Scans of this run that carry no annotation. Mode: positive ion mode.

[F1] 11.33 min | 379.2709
95.092 725
157.088 854
157.096 999
159.108 774
173.127 838
181.071 725
181.080 741
183.102 838
183.111 886
249.161 870

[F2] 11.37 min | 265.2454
107.091 692
121.099 640
125.095 897
130.951 615
139.982 948
142.996 615
145.085 819
154.899 768
168.084 999
171.976 692

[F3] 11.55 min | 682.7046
210.122 462
210.131 877
210.141 999
210.150 802
210.159 441
228.141 583
228.150 621
228.160 382
411.653 470
411.679 470

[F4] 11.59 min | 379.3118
145.108 764
145.115 764
145.123 646
181.165 999
181.174 999
213.997 685
215.990 685
215.999 646
237.188 725
237.198 783

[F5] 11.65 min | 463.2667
107.084 370
113.940 330
127.966 340
165.116 330
235.148 350
411.653 599
411.679 879
411.731 360
411.756 999
463.263 689

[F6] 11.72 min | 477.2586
95.079 543
95.085 551
181.037 492
181.045 558
395.186 507
395.199 793
395.211 580
411.653 999
411.679 617
475.301 573

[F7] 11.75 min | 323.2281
102.122 945
102.129 820
109.072 820
109.078 767
121.092 928
121.099 999
179.128 910
179.136 892
192.977 803
192.986 785

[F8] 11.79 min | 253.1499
97.046 435
97.052 819
97.059 704
109.032 423
111.077 448
123.071 653
156.095 999
165.116 474
190.050 423
199.131 551

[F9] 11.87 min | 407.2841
109.098 768
121.064 799
121.099 999
123.114 673
173.085 967
209.138 841
213.097 610
223.142 841
227.135 610
407.284 589

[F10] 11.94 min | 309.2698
95.079 874
95.085 999
119.088 500
119.095 546
135.969 578
135.976 562
173.110 578
189.036 531
189.045 843
189.054 609

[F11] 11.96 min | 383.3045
102.052 470
102.122 691
112.986 999
132.986 441
133.089 397
157.997 470
159.068 411
190.997 735
218.039 470
243.172 543

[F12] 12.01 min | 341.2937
95.079 729
95.085 999
95.092 916
95.098 524
95.104 265
97.096 309
97.103 497
97.109 458
97.115 320
111.111 304

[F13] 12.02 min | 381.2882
95.079 999
95.085 895
97.096 833
97.103 708
145.100 666
156.977 728
172.109 708
189.045 666
232.004 666
258.112 833

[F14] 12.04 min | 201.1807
97.096 624
97.103 999
97.109 687

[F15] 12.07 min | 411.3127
97.096 411
97.103 462
109.085 392
109.092 840
109.098 999
109.105 779
109.111 551
285.183 411
287.181 532
287.192 570

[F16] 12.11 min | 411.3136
102.122 697
109.085 584
109.092 999
109.098 851
109.105 654
109.111 549
175.096 739
175.105 774
227.125 577
245.167 535

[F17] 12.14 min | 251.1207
99.065 481
99.071 500
102.129 999
116.120 351
117.059 629
130.080 611
166.072 592
190.050 370
193.083 444
236.143 518

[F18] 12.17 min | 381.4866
95.073 506
95.079 919
95.085 999
95.092 686
102.122 340
105.063 353
118.071 273
123.114 273
123.121 273
253.187 260

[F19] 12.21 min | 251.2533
102.122 660
111.084 612
117.073 419
123.071 999
126.055 354
126.970 483
135.111 483
142.071 419
143.049 516
189.019 338

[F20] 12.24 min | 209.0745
110.009 833
115.048 805
139.982 361
153.063 583
196.959 999

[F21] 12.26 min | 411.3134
95.079 556
95.085 528
135.082 999
145.092 678
157.104 424
173.102 858
197.128 481
209.083 518
267.179 613
353.271 801

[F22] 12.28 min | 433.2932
103.029 350
103.036 699
103.042 608
181.020 258
236.143 283
375.317 275
411.653 966
411.679 999
411.756 366
419.304 258

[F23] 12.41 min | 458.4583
137.126 244
149.136 252
187.042 259
212.236 695
366.389 999
367.411 429
378.301 274
411.653 888
411.679 710
454.895 259

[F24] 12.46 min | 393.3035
95.073 707
95.079 999
95.085 840
109.092 871
121.099 761
157.096 810
159.108 883
199.140 621
211.145 591
251.170 786

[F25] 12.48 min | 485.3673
113.094 225
133.089 189
213.190 195
233.971 189
327.176 262
335.022 183
411.653 609
411.679 366
411.756 317
485.365 999

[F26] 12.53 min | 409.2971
102.129 296
107.084 519
109.098 200
123.121 277
133.096 327
147.111 269
147.134 246
189.089 999
203.093 215
267.169 258

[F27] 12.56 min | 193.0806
103.042 320
105.070 406
107.091 180
109.072 173
115.048 773
117.066 180
119.109 186
123.043 999
125.095 200
190.156 266

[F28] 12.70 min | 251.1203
99.033 266
99.040 599
99.046 533
115.048 355
119.081 555
123.078 999
195.091 932

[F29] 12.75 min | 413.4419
149.020 266
157.997 252
160.095 222
190.120 244
241.038 466
251.170 229
411.331 659
411.653 999
411.679 703
411.756 533

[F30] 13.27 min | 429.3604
95.073 572
95.079 999
95.085 999
95.092 647
109.105 540
135.104 490
135.111 654
411.653 528
411.679 704
429.364 672

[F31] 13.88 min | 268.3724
109.032 999
165.059 779
193.083 755
238.118 634

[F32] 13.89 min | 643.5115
109.098 264
247.080 288
323.281 519
339.267 288
340.297 519
411.653 767
411.679 735
411.731 288
411.756 607
643.508 999

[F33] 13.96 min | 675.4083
120.088 500
120.095 520
133.096 406
337.281 448
411.653 916
411.679 874
411.756 958
649.838 999
649.871 500
649.968 458

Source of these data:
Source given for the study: Fungi
Acquired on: micrOTOF
Study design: Crude extracts of fungal strains isolated from the root endosphere of various plant species across Europe were profiled by UPLC-HR-ESI-MS/MS for chemotaxonomy. Each run is a different strain grown in pure culture, so there is no designed comparison between conditions.
Preparation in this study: Crude extracts of fungal pure cultures analysed by UPLC-HR-ESI-MS/MS on a micrOTOF instrument.
This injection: setting: root endosphere of plants, Europe; method: UPLC-HR-ESI-MS/MS micrOTOF; material: crude extract of pure culture
Data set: Metabolomics-based chemotaxonomy of root endophytic fungi - UPLC-HR-ESI-MS/MS dataset
MassIVE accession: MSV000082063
